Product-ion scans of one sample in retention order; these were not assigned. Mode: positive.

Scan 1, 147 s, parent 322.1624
> 25 %: 105.0716; 109.0640; 119.0648; 119.0871; 174.9831; 203.0274; 244.9761; 263.0291; 304.1499
5–25 %: 123.0782; 125.0989; 155.0592; 158.9999; 244.1304

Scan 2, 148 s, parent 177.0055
> 25 %: 86.0028; 95.0084; 96.0061; 104.0138; 116.0057
5–25 %: 76.9968; 86.9935; 96.9962; 105.0129; 117.0027; 118.0004; 125.0097; 126.0070; 147.0066

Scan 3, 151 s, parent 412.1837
> 25 %: 211.0873; 236.0970; 251.1156; 269.1289; 287.1385; 315.1330; 412.1869
5–25 %: 212.0925; 213.0658; 224.1026; 288.1423; 297.1240; 316.1352; 394.1735

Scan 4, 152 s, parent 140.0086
> 25 %: 78.9959; 97.0059; 99.0033
5–25 %: 80.9911; 88.9935; 90.9881; 101.0061; 104.9588; 106.9537; 107.9617; 108.9966; 113.0099; 115.0201; 119.0143

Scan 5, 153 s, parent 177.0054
> 25 %: 86.0023; 95.0088; 96.0052; 104.0137
5–25 %: 77.9865; 86.9972; 105.0133; 116.0059; 117.0023; 117.9983; 125.0086; 126.0081; 146.0071; 147.0064

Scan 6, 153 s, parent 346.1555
> 25 %: 346.1573
5–25 %: 79.0181; 182.0883; 194.0868; 203.0150; 213.0714; 221.1086; 239.1258; 263.0991; 275.1193; 290.0936; 291.1004; 303.1019; 332.0396

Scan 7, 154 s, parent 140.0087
> 25 %: 78.9971; 80.9900; 97.0073; 99.0042
5–25 %: 88.9899; 101.9939; 104.9562; 106.9484; 106.9903; 110.0090; 117.0126; 119.9914; 124.9648; 129.9623

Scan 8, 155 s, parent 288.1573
> 25 %: 79.0200; 95.0495; 96.0444; 105.0702; 112.0392; 121.0289; 131.0800; 142.0727; 187.1106; 229.1194; 288.1608
5–25 %: 152.0654; 187.0735; 274.0953

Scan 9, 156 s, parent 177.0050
> 25 %: 86.0026; 95.0087; 96.0062; 104.0132; 116.0058
5–25 %: 86.9948; 87.9977; 97.0041; 105.0122; 117.0041; 117.9992; 125.0093; 126.0099; 147.0048

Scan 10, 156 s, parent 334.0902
> 25 %: 79.0214; 101.9494; 105.0362; 119.9635; 134.9554; 152.9666; 155.0323; 172.0574; 178.9456; 215.9854; 256.9627
5–25 %: 120.9430; 197.9751; 217.0874

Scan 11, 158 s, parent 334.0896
> 25 %: 105.0336; 155.0341
5–25 %: 77.0386; 101.9477; 134.0578; 137.9689; 152.9667; 154.0531; 156.0355; 163.8802; 188.0376; 215.9863; 227.0711; 316.0815

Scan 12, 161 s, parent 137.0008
> 25 %: 86.0018; 86.9926; 95.0086; 95.9983; 104.0138
5–25 %: 77.9869; 97.0030; 108.0098; 116.0046; 125.0081

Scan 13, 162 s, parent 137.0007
> 25 %: 86.0005; 86.9926; 95.0088; 95.9985; 104.0129
5–25 %: 74.0109; 77.9836; 78.0143; 78.9895; 79.0206; 87.9280; 98.9887; 116.0067; 125.0095

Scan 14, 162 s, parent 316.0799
> 25 %: 105.0354; 155.0342
5–25 %: 77.0389; 95.0496; 153.0166; 200.0371
≤ 5 %: 106.0366; 164.0724; 245.0808

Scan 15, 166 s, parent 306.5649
> 25 %: 79.0216; 105.0343; 152.9907; 161.0129; 167.0264; 183.0000; 185.0134; 203.0220; 226.0015; 239.0187; 244.0127; 262.0203; 268.0576; 304.0192

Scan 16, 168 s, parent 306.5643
> 25 %: 79.0198; 105.0334; 225.9980; 244.0111; 262.0234; 268.0655
5–25 %: 111.0447; 137.0227; 162.0070; 188.0421; 239.0195; 257.0315; 286.0072; 289.0102

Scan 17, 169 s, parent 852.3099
> 25 %: 105.0336; 316.0812; 334.0932
5–25 %: 155.0338; 164.0712; 165.0549; 194.0459; 203.0659; 298.0771; 317.0852; 364.1130; 418.1531; 437.1221
≤ 5 %: 335.0974

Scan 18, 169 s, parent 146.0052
> 25 %: 77.9860; 86.9916; 90.9458; 95.0085; 116.9093
5–25 %: 70.9561; 71.9288; 88.9669; 94.9825; 96.9981; 108.9576; 109.9843; 116.0030; 134.9193

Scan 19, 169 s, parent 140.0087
> 25 %: 97.0080; 99.0030
5–25 %: 76.9195; 88.0019; 96.9921; 97.9994; 119.0164; 120.9893; 122.9725; 124.9649; 124.9996; 125.9569; 127.9495; 127.9864

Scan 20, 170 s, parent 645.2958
> 25 %: 228.0657; 274.0723; 508.2353; 628.2802; 629.2794
5–25 %: 119.0858; 133.0973; 187.1453; 189.1673; 230.0810; 256.0614; 276.0845; 462.2286; 526.2407

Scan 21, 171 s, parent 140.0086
> 25 %: 80.9920; 97.0079; 99.0023; 124.9633
5–25 %: 78.9995; 91.9488; 95.0302; 106.9441; 109.0103; 110.9838; 111.0083; 117.0109; 125.0000; 125.8889

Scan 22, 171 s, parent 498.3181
> 25 %: 163.0383; 371.2220; 498.3232
5–25 %: 116.0711; 164.0405; 173.0598; 205.0509; 219.0652; 353.2101; 372.2237; 381.2462; 423.2566; 427.2467; 480.3133

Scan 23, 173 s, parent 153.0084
> 25 %: 78.9964; 97.0071; 101.0124; 110.0189; 123.0063; 140.9791; 141.0174
5–25 %: 74.9309; 77.0173; 88.9915; 106.9747; 108.9893; 114.0048; 118.0143

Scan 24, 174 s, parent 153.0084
> 25 %: 78.9956; 97.0070; 101.0137; 141.0148
5–25 %: 74.9314; 84.0073; 88.9877; 90.9783; 100.9948; 109.0115; 110.0185; 123.0062; 140.9644; 141.9837

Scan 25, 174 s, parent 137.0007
> 25 %: 77.9872; 86.0024; 86.9928; 95.0082; 95.9981; 104.0124
5–25 %: 74.0121; 76.9984; 95.9758; 97.0056; 105.0047; 107.0038; 116.0032; 120.9619

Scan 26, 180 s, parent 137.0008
> 25 %: 86.9931; 95.0087; 95.9988; 104.0144
5–25 %: 77.9862; 86.0010; 87.9956; 99.0032; 102.9558; 116.0047; 116.9947

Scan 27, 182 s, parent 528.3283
> 25 %: 161.0596; 393.2420; 411.2495; 528.3344
5–25 %: 93.0693; 95.0842; 119.0855; 121.1016; 189.1646; 394.2391; 398.2324; 412.2560; 453.2692; 471.2770

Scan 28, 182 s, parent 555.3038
> 25 %: 495.2877; 555.3089
5–25 %: 290.1253; 449.2820; 496.2924
≤ 5 %: 128.0731; 163.0338; 243.1136; 289.1219; 291.1344; 346.1349; 450.2794; 477.3020; 536.3235

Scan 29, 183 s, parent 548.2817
> 25 %: 286.0706; 380.2215; 398.2316; 476.2449; 494.2567; 512.2669; 530.2764
5–25 %: 97.0280; 190.0497; 386.2320; 399.2379; 495.2592; 513.2679; 531.2787

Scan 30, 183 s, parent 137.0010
> 25 %: 86.0033; 86.9927; 95.0085; 95.9981; 104.0136; 116.0048
5–25 %: 77.9865; 87.9277; 97.0033; 99.0035; 125.0026
≤ 5 %: 113.0225

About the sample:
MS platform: Maxis II HD Bruker q-TOF
Preparation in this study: Pooled natural product standards from 96-well plates; single LC method for both polarities; Maxis II HD Bruker q-TOF, positive ESI, data-dependent MS/MS.
This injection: run type: standard
Data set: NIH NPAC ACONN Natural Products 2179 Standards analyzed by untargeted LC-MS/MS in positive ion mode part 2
